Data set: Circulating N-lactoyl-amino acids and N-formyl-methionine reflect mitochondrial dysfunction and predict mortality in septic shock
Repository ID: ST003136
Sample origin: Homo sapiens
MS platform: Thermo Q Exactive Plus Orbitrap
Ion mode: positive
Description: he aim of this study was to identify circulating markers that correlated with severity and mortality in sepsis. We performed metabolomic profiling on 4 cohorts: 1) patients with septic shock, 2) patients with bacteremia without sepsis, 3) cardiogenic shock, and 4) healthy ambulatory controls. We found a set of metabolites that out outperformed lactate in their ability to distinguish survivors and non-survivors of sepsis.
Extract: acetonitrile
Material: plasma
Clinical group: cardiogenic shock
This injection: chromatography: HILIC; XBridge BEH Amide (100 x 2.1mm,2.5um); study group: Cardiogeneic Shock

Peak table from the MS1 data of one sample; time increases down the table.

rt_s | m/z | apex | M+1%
278 | 82.053 | 7.1e4 | -
280 | 182.058 | 7.4e5 | -
280 | 299.137 | 7.3e5 | -
280 | 262.178 | 4.2e5 | -
280 | 325.152 | 2.9e5 | -
280 | 74.096 | 2.8e5 | -
280 | 328.139 | 2.0e5 | -
280 | 334.159 | 1.8e5 | -
280 | 248.199 | 1.4e5 | -
281 | 200.041 | 4.4e5 | -
281 | 317.207 | 1.9e5 | -
281 | 71.073 | 9.0e4 | -
281 | 70.065 | 8.5e4 | -
281 | 93.022 | 7.6e4 | -
282 | 110.071 | 3.3e5 | -
282 | 152.068 | 2.3e5 | -
283 | 433.031 | 5.7e5 | -
283 | 178.086 | 5.7e5 | -
283 | 88.076 | 4.0e5 | -
283 | 98.097 | 2.6e5 | -
283 | 178.059 | 2.4e5 | -
283 | 136.022 | 1.7e5 | -
283 | 449.005 | 1.6e5 | -
283 | 616.070 | 1.1e5 | -
283 | 356.141 | 9.2e4 | -
284 | 643.380 | 8.9e5 | 38
284 | 175.108 | 8.4e5 | -
284 | 244.079 | 8.0e5 | 8
284 | 648.335 | 7.3e5 | 34
284 | 228.010 | 7.3e5 | -
284 | 177.135 | 5.8e5 | -
284 | 427.024 | 4.5e5 | -
284 | 94.065 | 4.5e5 | -
284 | 670.317 | 3.0e5 | -
284 | 148.114 | 3.0e5 | -
284 | 203.150 | 2.7e5 | -
284 | 594.161 | 1.7e5 | -
284 | 243.984 | 1.7e5 | -
284 | 626.353 | 1.6e5 | -
284 | 116.107 | 1.6e5 | -
284 | 432.310 | 1.5e5 | -
284 | 636.086 | 1.3e5 | -
284 | 402.077 | 1.3e5 | -
284 | 293.057 | 9.4e4 | -
284 | 205.086 | 5.7e4 | -
285 | 134.118 | 9.1e5 | -
285 | 105.104 | 8.2e5 | -
285 | 226.045 | 7.8e5 | -
285 | 483.172 | 7.0e5 | 21
285 | 172.083 | 2.4e5 | -
285 | 539.187 | 2.0e5 | -
285 | 258.109 | 1.9e5 | -
285 | 807.426 | 1.9e5 | -
285 | 277.212 | 1.8e5 | -
285 | 126.066 | 1.6e5 | -
285 | 843.073 | 1.2e5 | -
285 | 616.143 | 8.6e4 | -
285 | 612.140 | 5.9e4 | -
285 | 146.060 | 5.3e4 | -
287 | 204.063 | 1.2e6 | -
287 | 95.049 | 8.2e5 | -
287 | 380.095 | 4.5e5 | -
287 | 118.065 | 4.4e5 | -
287 | 307.026 | 4.0e5 | -
287 | 799.110 | 3.8e5 | 32
287 | 183.078 | 3.0e5 | -
287 | 179.005 | 2.0e5 | -
287 | 375.140 | 1.8e5 | -
287 | 363.155 | 1.8e5 | -
287 | 220.037 | 1.4e5 | -
287 | 137.060 | 1.4e5 | -
287 | 206.028 | 1.3e5 | -
287 | 495.075 | 1.2e5 | -
287 | 251.197 | 1.1e5 | -
287 | 323.000 | 8.6e4 | -
287 | 164.071 | 8.0e4 | -
287 | 77.038 | 7.8e4 | -
287 | 147.117 | 6.9e4 | -
287 | 109.065 | 6.5e4 | -
287 | 237.087 | 4.8e4 | -
288 | 286.128 | 3.9e5 | -
288 | 246.095 | 3.5e5 | -
288 | 121.065 | 3.4e5 | -
288 | 349.073 | 2.3e5 | -
288 | 107.049 | 2.0e5 | -
288 | 348.068 | 1.9e5 | -
288 | 306.030 | 1.5e5 | -
288 | 201.160 | 1.4e5 | -
288 | 103.054 | 1.4e5 | -
288 | 613.095 | 1.2e5 | -
288 | 134.060 | 1.1e5 | -
288 | 190.026 | 8.6e4 | -
288 | 344.158 | 8.4e4 | -
288 | 168.064 | 7.9e4 | -
288 | 279.159 | 7.2e4 | -
288 | 73.076 | 6.1e4 | -
288 | 494.079 | 5.8e4 | -
288 | 115.087 | 5.4e4 | -
289 | 122.081 | 1.1e6 | 7
289 | 372.066 | 1.1e6 | -
